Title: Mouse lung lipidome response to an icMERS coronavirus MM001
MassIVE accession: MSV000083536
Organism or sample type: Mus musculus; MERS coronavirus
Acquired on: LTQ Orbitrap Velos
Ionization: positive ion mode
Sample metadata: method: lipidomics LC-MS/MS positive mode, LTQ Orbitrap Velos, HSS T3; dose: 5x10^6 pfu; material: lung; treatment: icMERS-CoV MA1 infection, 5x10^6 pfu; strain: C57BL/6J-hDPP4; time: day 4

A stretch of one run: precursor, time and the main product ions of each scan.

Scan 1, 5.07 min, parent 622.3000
Tall (> 30 %): 604.4163,613.6308 | Medium (10–30 %): 184.1043,605.4475,396.2335,422.3355,586.4627,408.3492,534.3661 | Short (≤ 10 %): 590.4536,614.4663,588.4926,587.4716,563.4393,516.3341,356.2652,572.4513,451.3445,378.3033,544.5298,505.4478,567.8100,273.9995,552.9409,514.9786,504.2924,578.4504,564.5402

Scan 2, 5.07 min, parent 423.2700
Tall (> 30 %): 319.1883,133.0860,191.0673,405.2250,365.1957,207.0622 | Medium (10–30 %): 263.0889,335.1118,102.0673,378.2661,228.1941,249.0740,195.1002,177.1127,152.0446,349.1693,125.0702,350.9208,226.0177,106.9285,261.7072,335.1772,138.9462,256.0609,105.9491,113.9656,167.9671,268.8483

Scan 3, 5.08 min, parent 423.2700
Tall (> 30 %): 414.8792 | Medium (10–30 %): 405.2853,347.2007,365.2622,391.3423 | Short (≤ 10 %): 191.0838,406.3650,263.1708,241.1307,363.2029,279.1534,335.2261,378.3814,207.0691,360.3703,265.1496,233.0604,319.2666,205.0863,341.2677,213.1870,277.1750,387.1694,249.0682,247.1937,215.1407,349.2878

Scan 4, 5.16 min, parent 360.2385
Tall (> 30 %): 344.2696,299.1774,317.2316,345.2218 | Medium (10–30 %): 330.2487,281.2982,327.2088,199.1784,305.3070,232.1581,265.2058,318.3216 | Short (≤ 10 %): 326.3682,125.0648,123.1119,167.1673,121.1391,288.3214,185.1465,293.3134,181.1582,316.0777,259.2617,243.2138,171.2079,127.0376,141.1872,271.2270

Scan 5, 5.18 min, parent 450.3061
Tall (> 30 %): 432.2869,450.3029,387.1914,369.2780,433.2901,123.0532,405.2747,281.1618 | Medium (10–30 %): 444.3109,329.2395,283.1321,392.3091,155.0322,441.2075,415.3234,393.3455,390.3316,99.1118,157.1296,418.2648,353.0765,406.2194,442.0619 | Short (≤ 10 %): 295.2879,181.1138,137.0342,335.2720,255.1804

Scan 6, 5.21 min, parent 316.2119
Tall (> 30 %): 299.1906 | Medium (10–30 %): 169.1178,281.1938 | Short (≤ 10 %): 187.1096,170.1754,204.2214,99.0149,300.2527,171.1276,201.1328,271.2390,154.1783,203.1555,215.2204,155.1710,233.1730,217.1166,137.0778,289.2888,207.1987,189.1954,183.1344,257.2179,243.1815,151.0821,126.1206,117.0754,205.1030

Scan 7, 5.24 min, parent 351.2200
Tall (> 30 %): 333.2555 | Medium (10–30 %): 315.2514,293.1893 | Short (≤ 10 %): 291.2202,334.3279,221.1366,305.2453,319.2485,279.2910,207.1747,219.2697,181.0971,307.2746,306.2871,277.2362,199.2154,297.1957,235.1344,165.1356,251.2161,217.2318,193.1343,123.0690,179.1871,273.2686,289.2677,161.1435,287.3416

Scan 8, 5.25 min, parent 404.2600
Tall (> 30 %): 359.2281,341.2383 | Medium (10–30 %): 386.3056,387.3735,323.2471 | Short (≤ 10 %): 307.2327,344.1746,169.0950,130.0898,330.2547,395.4601,253.1263,369.3042,223.1031,372.3705,358.4123,157.1714,267.3035,251.1653,195.1217,123.1210,275.3189,281.2386,283.2086,113.0700,171.0743,153.1048,373.1907

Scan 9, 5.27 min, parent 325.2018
Tall (> 30 %): 307.2731 | Medium (10–30 %): 265.2264,289.3158,193.1439,267.2067,306.3475 | Short (≤ 10 %): 237.2427,293.2276,308.2421,279.2961,251.1842,224.2502,223.1830,253.2698,123.1076,207.1477,138.1846,183.1558,241.2896,280.3436,211.1614,197.0810,199.2386,139.0894,109.0975,167.1891,185.2233,271.2751

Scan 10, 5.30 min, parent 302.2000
Tall (> 30 %): 187.1437,257.1677,258.1521,240.1413,142.0861 | Medium (10–30 %): 284.2078,130.0861 | Short (≤ 10 %): 199.1430,144.1023,101.0594,275.1748,256.1638,105.0479,171.1214,215.1463,267.1572,206.1165,123.0804,266.1969,104.1073,218.1631,256.2137,169.1321,199.1112,170.1170,212.1475,232.1741,102.0910

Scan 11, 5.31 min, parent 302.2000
Tall (> 30 %): 257.1848,284.2590,187.1894,285.2987,267.2468 | Medium (10–30 %): 256.2638,239.2819,142.1337 | Short (≤ 10 %): 258.2474,170.1086,169.2172,242.2048,227.1610,270.2379,102.1354,218.1438,199.2149,203.2198,172.2021,275.3024,206.1432,243.2609,228.2756,161.1917,186.1926,274.3110,259.2375,232.2857

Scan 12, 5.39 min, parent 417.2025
Tall (> 30 %): 133.0862,99.0808,209.2022,399.2608,289.2140,399.3288,213.0523,155.1180,273.2185,293.0284,109.0741,308.0803,238.8773,289.1382,139.0740,95.0459,274.8965,219.1279,359.1097,153.1295,96.9087,119.0868

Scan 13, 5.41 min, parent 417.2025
Tall (> 30 %): 399.3212,371.2306,400.2970,408.6958 | Medium (10–30 %): 372.3064,359.3298,398.3060,385.2884,329.2567,354.3088,381.2448,343.2825,227.0911,357.0772,213.1702,353.4033 | Short (≤ 10 %): 382.3563,285.2068,205.2397,409.4224,271.2874,170.1342,287.2919,289.2937,283.3452,327.3153,332.3284,295.2272

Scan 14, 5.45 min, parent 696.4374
Tall (> 30 %): 133.0857,184.0729 | Medium (10–30 %): 177.1116,104.1070 | Short (≤ 10 %): 131.0701,177.0897,342.1313,117.0911,175.0962,172.0789,221.1180,221.1388

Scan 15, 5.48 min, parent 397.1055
Tall (> 30 %): 379.2810 | Medium (10–30 %): 365.2104,378.2498,337.2680,339.2757,352.3455,351.3493,323.2581,309.2715,361.2714,267.2211 | Short (≤ 10 %): 325.2802,380.2601,265.2794,231.2228,364.3367,281.1157,197.1370,253.2230,338.3503,336.3217,295.1700,123.0869,334.2941,311.2574,251.1788,297.1964,195.1541

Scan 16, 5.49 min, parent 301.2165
Tall (> 30 %): 283.2146,301.2195 | Medium (10–30 %): 265.2183,255.2301,241.2539,217.1784 | Short (≤ 10 %): 199.2116,201.1759,185.1141,213.1900,273.2322,187.1176,284.2318,171.1093,245.2440,227.2191,169.1632,243.1879,203.1326,189.2053,173.1008,231.2090,159.1718,219.1974,269.1970,223.1823,259.2599,239.2521

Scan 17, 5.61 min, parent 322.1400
Tall (> 30 %): 304.2359,140.0848,305.1603 | Medium (10–30 %): 182.9653,277.1674,220.1258,249.1425 | Short (≤ 10 %): 209.0844,238.1270,303.3392,291.2814,264.2108,259.2550,278.1398,286.2237,164.2083,263.2888,294.3276,287.2730,290.2599,250.0870,292.3461,149.1599,223.1409,179.1773,141.0045,276.2642,248.2547

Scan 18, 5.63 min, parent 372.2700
Tall (> 30 %): 274.2340,309.2867,327.3031,354.3206,372.2711,355.2585 | Medium (10–30 %): 256.2241,269.1807,259.3012,291.3326,156.1954,251.2160,169.1679 | Short (≤ 10 %): 337.3274,288.3116,171.1443,336.3376,130.1478,139.0983,340.3898,245.2163,133.1509,109.0366,141.1125,123.1103,356.3562,312.3440,199.2437

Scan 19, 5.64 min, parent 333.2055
Tall (> 30 %): 316.2632,187.0684,249.1404 | Medium (10–30 %): 169.0929,317.1898,289.2228,271.3178,251.1816,298.2295 | Short (≤ 10 %): 113.0755,302.2439,116.0734,250.1924,219.1395,253.1848,218.2035,171.1900,209.1555,185.1180,288.3190,260.2771,274.2639,115.1275,139.1287,276.2137,167.1172,246.2344,122.1333

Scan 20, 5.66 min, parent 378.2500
Tall (> 30 %): 361.1858,360.2647 | Medium (10–30 %): 99.0843,333.2167,292.2540,315.1762,346.2064,157.0816,141.0800 | Short (≤ 10 %): 276.1954,265.2297,293.2413,343.1770,342.3697,123.1418,320.2277,183.0987,125.1149,113.1199,247.2497,332.4012,137.1011,297.2874,318.2522,290.1544,319.1187,362.2036,155.1444

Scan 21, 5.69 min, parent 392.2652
Tall (> 30 %): 375.2296,374.3171,329.1826 | Medium (10–30 %): 357.3224,269.1803,149.0221,311.3303,123.1533,280.2820,347.3790 | Short (≤ 10 %): 307.2041,295.2472,279.3442,290.2875,157.1558,360.3346,150.0097,384.3933,262.1952,99.0876,287.1895,167.1673,304.2400,334.3509,335.2835,137.1417,356.3860,316.2695

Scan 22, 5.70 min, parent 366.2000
Tall (> 30 %): 321.2530,334.2339,251.1016 | Medium (10–30 %): 320.2583,348.3556 | Short (≤ 10 %): 349.3211,302.1957,218.2026,306.2544,335.3118,322.0852

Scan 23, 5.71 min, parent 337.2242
Tall (> 30 %): 292.2565,320.2292,319.2616 | Short (≤ 10 %): 279.1592,301.2928,277.1899,320.9588,305.2453,273.2690,235.1499,293.2564,123.1444

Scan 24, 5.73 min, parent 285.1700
Tall (> 30 %): 267.2866,225.2210,207.1760 | Medium (10–30 %): 268.2684,97.1160,223.0078,249.2536,187.0037,169.2015,101.1105,253.2814 | Short (≤ 10 %): 227.1195,229.2058,182.9611,211.2546,161.1057,123.1644,138.1329,240.2601,113.1346,257.3178,226.2442,241.2778,125.1052,155.1942,197.2266,189.1208,173.1059

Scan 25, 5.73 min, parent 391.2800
Tall (> 30 %): 373.2792,149.0130,279.2090 | Medium (10–30 %): 113.1183,289.2664,374.3011,261.1609,307.3306,167.0323 | Short (≤ 10 %): 328.2446,359.2405,333.2634,303.1580,247.1967,346.3524,355.4015,382.7798,360.2975,310.1467,291.1648,251.1375,331.2810,292.2886,315.3709,191.1729,273.3363,263.2345,356.2758

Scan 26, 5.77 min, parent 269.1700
Tall (> 30 %): 251.2211 | Medium (10–30 %): 123.0567,233.2301 | Short (≤ 10 %): 223.2203,252.2197,209.1957,237.1900,169.1822,205.2528,215.2050,155.1269,147.1810,181.1269

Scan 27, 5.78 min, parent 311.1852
Tall (> 30 %): 293.2059 | Medium (10–30 %): 255.1967,251.1830 | Short (≤ 10 %): 275.3455,267.3021,283.2335,237.1621,223.2459,265.1837,279.2290,294.2969,209.1560,181.1828,123.1008,233.2524,157.1256,195.2037,185.1990,213.1898,165.2032,227.0482,235.2493,269.2246

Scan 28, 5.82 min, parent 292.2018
Tall (> 30 %): 275.2285 | Medium (10–30 %): 101.1381,257.2320,235.1689 | Short (≤ 10 %): 217.1539,233.2257,123.1216,137.1715,209.2346,149.0536,177.1162,251.2537,239.2305,229.2655,195.1376,157.1287,247.2205,237.2383,165.1853,276.2896,181.1697,163.1526,151.1514,215.1503,189.1739,175.1665,219.2472,261.2359

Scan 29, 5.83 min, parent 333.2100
Tall (> 30 %): 315.2796 | Medium (10–30 %): 297.2227,316.2502 | Short (≤ 10 %): 301.2534,217.2316,287.2927,275.3288,269.2412,167.1720,273.2388,219.1762,255.2468,231.2529,199.2353,259.2307,201.1546,270.2876,235.2451,151.1650,191.1773,205.1640,169.1658,221.2552,279.2649

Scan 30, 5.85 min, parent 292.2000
Tall (> 30 %): 274.2375 | Medium (10–30 %): 209.1555,275.1718,234.1367,235.1540,246.1831 | Short (≤ 10 %): 236.1462,218.2031,247.3025,208.1625,256.2487,210.0473,221.1581,260.2363,232.2227,264.2433,131.0966,249.2617,233.1742,216.1693,196.0230,238.2653,248.2661,239.2200,257.2133,122.1210,172.0608,149.0956
